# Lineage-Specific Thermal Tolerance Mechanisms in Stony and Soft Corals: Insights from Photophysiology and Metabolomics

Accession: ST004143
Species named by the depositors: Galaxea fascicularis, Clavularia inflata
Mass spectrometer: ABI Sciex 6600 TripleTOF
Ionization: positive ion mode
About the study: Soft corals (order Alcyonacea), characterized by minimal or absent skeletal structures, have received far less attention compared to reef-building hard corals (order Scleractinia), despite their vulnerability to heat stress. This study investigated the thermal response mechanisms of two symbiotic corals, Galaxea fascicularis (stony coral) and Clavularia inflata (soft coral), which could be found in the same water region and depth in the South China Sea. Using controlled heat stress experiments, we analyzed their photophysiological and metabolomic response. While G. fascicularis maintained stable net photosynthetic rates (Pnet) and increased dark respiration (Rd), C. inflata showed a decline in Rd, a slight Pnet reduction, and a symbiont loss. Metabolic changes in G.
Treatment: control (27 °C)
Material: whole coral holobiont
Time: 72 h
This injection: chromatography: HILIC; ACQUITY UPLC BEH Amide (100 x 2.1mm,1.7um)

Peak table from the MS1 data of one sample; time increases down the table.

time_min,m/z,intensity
2.52,750.567,8.6e6
2.52,72.730,6.6e6
2.52,840.648,6.6e6
2.52,740.582,5.9e6
2.52,762.586,3.4e6
2.52,74.398,3.1e6
2.52,78.063,3.0e6
2.52,607.183,2.6e6
2.52,954.527,2.3e6
2.52,79.621,1.8e6
2.52,724.487,1.6e6
2.52,793.637,1.3e6
2.52,144.982,1.2e6
2.53,734.627,1.3e7
2.53,230.248,1.3e7
2.53,513.330,1.1e7
2.53,724.644,1.1e7
2.53,742.598,1.1e7
2.53,74.063,4.7e6
2.53,747.596,4.6e6
2.53,72.506,4.5e6
2.53,380.279,3.9e6
2.53,784.546,3.7e6
2.53,77.178,3.5e6
2.53,738.567,3.1e6
2.53,141.139,2.3e6
2.53,77.289,1.6e6
2.53,77.065,1.4e6
2.53,750.660,1.4e6
2.53,76.730,1.3e6
2.53,363.250,1.3e6
2.54,127.087,1.4e7
2.54,736.644,8.3e6
2.54,774.623,6.8e6
2.54,75.397,6.0e6
2.54,75.621,5.7e6
2.54,302.305,5.0e6
2.54,73.839,3.2e6
2.54,717.321,2.8e6
2.54,75.508,2.7e6
2.54,75.732,2.5e6
2.54,78.959,2.3e6
2.54,78.511,1.7e6
2.54,805.674,1.7e6
2.54,75.173,1.7e6
2.54,78.735,1.5e6
2.54,73.951,1.5e6
2.54,786.623,1.4e6
2.54,394.295,1.2e6
2.56,142.097,6.7e6
2.56,724.550,5.9e6
2.56,77.402,5.1e6
2.56,74.175,3.1e6
2.56,77.513,2.6e6
2.56,779.658,2.1e6
2.56,646.505,1.9e6
2.57,75.844,1.5e7
2.57,499.314,9.1e6
2.57,74.399,7.4e6
2.57,75.956,6.9e6
2.57,72.841,6.4e6
2.57,158.012,5.0e6
2.57,115.123,4.9e6
2.57,71.284,4.8e6
2.57,788.639,2.7e6
2.57,72.393,2.0e6
2.57,402.187,2.0e6
2.57,74.510,1.6e6
2.57,162.077,1.5e6
2.57,78.175,1.2e6
2.58,712.550,1.4e7
2.58,686.536,8.7e6
2.58,70.949,6.7e6
2.58,684.520,4.7e6
2.58,634.504,4.4e6
2.58,72.282,4.1e6
2.58,102.128,4.0e6
2.58,722.489,2.9e6
2.58,234.020,2.7e6
2.58,737.573,2.2e6
2.58,676.492,1.8e6
2.58,76.067,1.6e6
2.58,611.198,1.6e6
2.58,70.724,1.5e6
2.58,282.014,1.2e6
2.59,181.028,1.3e7
2.59,72.841,1.3e7
2.59,142.035,1.1e7
2.59,206.046,1.0e7
2.59,72.506,8.9e6
2.59,124.024,8.6e6
2.59,383.145,7.8e6
2.59,397.160,6.1e6
2.59,660.521,5.6e6
2.59,98.096,4.2e6
2.59,72.617,4.1e6
2.59,768.634,3.6e6
2.59,160.045,3.0e6
2.59,287.163,2.6e6
2.59,201.087,2.5e6
2.59,72.953,2.2e6
2.59,702.268,1.5e6
2.59,758.592,1.4e6
2.59,647.507,1.2e6
2.59,71.395,1.2e6
2.60,218.046,1.3e7
2.60,540.219,8.1e6
2.60,71.284,7.8e6
2.60,299.163,7.6e6
2.60,183.061,6.8e6
2.60,311.163,6.8e6
2.60,415.171,6.7e6
2.60,688.493,6.6e6
2.60,672.520,5.4e6
2.60,167.048,5.1e6
2.60,98.975,4.1e6
2.60,620.488,4.0e6
2.60,235.092,3.9e6
2.60,401.102,3.8e6
2.60,804.671,3.8e6
2.60,790.656,3.5e6
2.60,804.253,3.4e6
2.60,802.655,3.2e6
2.60,596.158,2.9e6
2.60,385.273,2.1e6
2.60,584.159,1.9e6
2.60,197.062,1.3e6
2.60,176.118,1.1e6
2.61,610.504,1.4e7
2.61,70.949,9.6e6
2.61,1002.614,3.7e6
2.61,748.570,2.7e6
2.61,800.641,2.1e6
2.61,140.107,1.6e6
2.61,126.066,1.5e6
2.62,844.605,1.4e7
2.62,738.624,7.2e6
2.62,458.177,5.5e6
2.62,661.483,5.4e6
2.62,662.418,4.6e6
2.62,71.060,3.8e6
2.62,760.608,3.7e6
2.62,740.602,3.4e6
2.62,356.145,2.9e6
2.62,647.468,2.5e6
2.62,166.052,2.4e6
2.62,1007.571,2.2e6
2.62,753.642,2.2e6
2.63,762.624,1.1e7
2.63,265.165,9.8e6
2.63,177.112,8.8e6
2.63,89.060,4.9e6
2.63,310.222,2.3e6
2.63,345.242,2.1e6
2.63,126.022,1.5e6
2.64,364.269,5.0e6
2.64,608.468,4.7e6
2.64,712.571,4.5e6
2.64,686.475,4.3e6
2.64,988.599,3.8e6
2.64,830.589,2.7e6
2.64,70.384,2.3e6
2.64,734.556,2.3e6
2.64,493.279,2.2e6
2.64,596.488,1.7e6
2.64,357.242,1.7e6
2.64,777.493,1.6e6
2.64,344.145,1.6e6
2.64,375.176,1.4e6
2.66,746.593,8.4e6
2.66,285.221,7.6e6
2.66,459.246,7.3e6
2.66,617.456,5.8e6
2.66,267.211,5.1e6
2.66,990.616,4.6e6
2.66,752.639,3.8e6
2.66,772.609,3.7e6
2.66,621.451,3.6e6
2.66,239.179,3.5e6
2.66,70.608,3.5e6
2.66,615.441,3.4e6
2.66,582.452,3.4e6
2.66,997.526,3.1e6
2.66,171.117,3.0e6
2.66,161.132,2.9e6
2.66,730.562,2.6e6
2.66,351.253,2.6e6
2.66,173.132,2.5e6
2.66,716.547,2.5e6
2.66,995.515,2.4e6
2.66,185.132,2.3e6
2.66,201.164,2.2e6
2.66,108.512,2.2e6
2.66,361.274,1.9e6
2.66,183.117,1.9e6
2.66,118.065,1.8e6
2.66,160.087,1.7e6
2.66,215.179,1.6e6
2.66,794.594,1.5e6
2.67,734.592,1.5e7
2.67,732.577,9.8e6
2.67,132.102,9.3e6
2.67,736.607,6.9e6
2.67,580.436,5.2e6
2.67,962.583,5.1e6
2.67,257.190,4.8e6
2.67,464.337,4.0e6
2.67,744.578,3.2e6
2.67,91.054,2.8e6
2.67,742.563,2.7e6
2.67,650.440,2.7e6
2.67,790.617,1.9e6
2.67,159.117,1.8e6
2.67,168.081,1.7e6
2.67,169.101,1.6e6
2.67,159.017,1.5e6
2.67,229.195,1.2e6
2.67,860.600,1.2e6
2.68,724.608,1.3e7
2.68,101.107,8.9e6
2.68,718.561,8.9e6
2.68,726.623,8.7e6
2.68,337.274,7.6e6
2.68,241.195,6.5e6
2.68,539.288,6.0e6
2.68,325.139,4.8e6
2.68,740.639,3.3e6
2.68,587.229,3.2e6
2.68,754.655,2.7e6
2.68,584.491,2.6e6
2.68,706.525,2.6e6
2.68,584.464,2.2e6
2.68,175.148,2.2e6
2.68,105.070,1.6e6
2.68,664.516,1.5e6
2.68,80.064,1.4e6
2.68,213.164,1.4e6
2.68,526.203,1.3e6
2.68,157.101,1.2e6
2.69,313.274,1.2e7
2.69,613.481,1.2e7
2.69,680.546,1.1e7
2.69,259.206,8.0e6
2.69,591.441,8.0e6
2.69,369.129,7.4e6
2.69,706.562,6.8e6
2.69,318.300,6.4e6
2.69,579.279,5.6e6
2.69,692.546,5.2e6
2.69,309.242,5.1e6
2.69,964.599,4.8e6
2.69,971.512,3.9e6
2.69,615.498,3.7e6
2.69,279.098,3.5e6
2.69,684.540,3.5e6
2.69,574.326,3.2e6
2.69,704.546,2.9e6
2.69,593.456,2.9e6
2.69,589.425,2.8e6
2.69,297.144,2.7e6
2.69,423.137,2.5e6
2.69,245.113,2.4e6
2.69,105.621,2.2e6
2.69,961.583,1.9e6
2.69,973.524,1.9e6
2.69,714.532,1.8e6
2.69,595.247,1.8e6
2.69,969.496,1.7e6
2.69,991.500,1.7e6
2.69,174.077,1.5e6
2.69,261.221,1.4e6
2.69,265.119,1.1e6
2.69,735.559,1.1e6
2.69,186.077,1.1e6
2.70,518.421,9.9e6
2.70,712.607,7.0e6
2.70,234.171,6.4e6
2.70,549.178,4.4e6
2.70,307.227,1.9e6
2.70,688.354,1.8e6
2.70,114.066,1.5e6
2.70,494.177,1.4e6
2.70,157.134,1.2e6
2.71,698.592,1.3e7
2.71,666.531,1.1e7
2.71,650.225,6.7e6
2.71,670.525,4.4e6
2.71,311.258,4.0e6
2.71,379.209,3.8e6
2.71,928.598,3.7e6
2.71,930.614,3.5e6
2.71,589.483,3.4e6
2.71,926.583,3.1e6
2.71,587.467,3.1e6
2.71,585.451,2.8e6
2.71,591.187,2.8e6
2.71,631.181,2.7e6
2.71,608.190,2.7e6
2.71,690.369,2.5e6
2.71,378.321,2.2e6
2.71,409.220,2.0e6
2.71,931.539,1.9e6
2.71,512.467,1.9e6
2.71,932.629,1.6e6
2.71,404.166,1.4e6
2.72,690.533,2.8e6
2.72,499.340,2.1e6
2.72,225.112,1.4e6
2.72,695.324,1.2e6
2.72,121.076,1.1e6
2.73,295.238,5.6e6
2.73,640.515,2.7e6
2.73,166.072,1.1e6
2.74,100.076,1.3e7
2.74,156.984,9.7e6
2.74,415.171,8.2e6
2.74,115.958,6.0e6
2.74,429.187,6.0e6
2.74,82.065,3.8e6
2.74,502.390,3.6e6
2.74,158.981,3.3e6
2.74,305.134,3.2e6
2.74,302.080,2.2e6
2.74,117.955,2.1e6
2.74,484.436,2.0e6
2.74,285.242,1.5e6
2.74,361.161,1.5e6
2.74,154.980,1.3e6
2.74,80.948,1.2e6
2.74,118.086,1.1e6
2.74,204.087,1.0e6
2.75,409.292,1.2e7
2.75,504.405,1.1e7
2.75,670.561,9.5e6
2.75,234.041,9.3e6
2.75,454.389,2.0e6
2.75,250.015,1.7e6
2.75,198.010,1.5e6
2.75,832.593,1.4e6
2.75,267.098,1.4e6
2.75,174.995,1.3e6
2.75,356.145,1.2e6
2.75,225.123,1.1e6
2.75,418.182,1.0e6
2.77,275.055,3.1e6
2.77,371.145,2.1e6
2.77,152.983,1.9e6
2.77,342.129,1.6e6
2.77,801.607,1.5e6
2.77,470.420,1.4e6
2.77,795.652,1.2e6
2.77,230.140,1.1e6
2.77,161.107,1.1e6
2.77,291.032,1.1e6
2.77,139.098,1.1e6
2.78,521.330,7.7e6
2.78,676.490,4.7e6
2.78,315.195,3.7e6
2.78,480.405,1.8e6
2.78,258.097,1.6e6
2.78,550.351,1.2e6
2.78,324.119,1.1e6
2.78,199.098,1.0e6
2.79,476.374,5.4e6
2.79,472.342,5.0e6
2.79,133.076,1.2e6
2.80,141.006,3.2e6
2.80,548.335,1.3e6
2.80,519.314,1.3e6
2.80,108.081,1.0e6
2.81,442.389,9.7e6
2.81,113.035,3.1e6
2.81,299.201,2.4e6
2.81,72.081,1.5e6
2.81,535.248,1.2e6
2.82,387.140,1.2e7
2.82,448.342,1.0e7
2.82,383.145,8.9e6
2.82,297.185,8.2e6
2.82,397.161,7.5e6
2.82,579.283,3.7e6
2.82,555.238,2.5e6
2.82,574.326,2.2e6
2.82,820.666,2.2e6
2.82,337.103,1.9e6
2.82,416.175,1.8e6
2.82,351.119,1.8e6
2.82,349.274,1.7e6
2.82,370.161,1.6e6
2.82,311.124,1.5e6
2.82,608.429,1.3e6
2.82,265.082,1.3e6
2.82,601.264,1.2e6
2.82,377.305,1.2e6
2.82,452.373,1.1e6
2.82,96.045,1.0e6
2.83,226.134,3.4e6
2.83,806.651,2.9e6
2.83,818.650,1.6e6
2.83,355.114,1.3e6
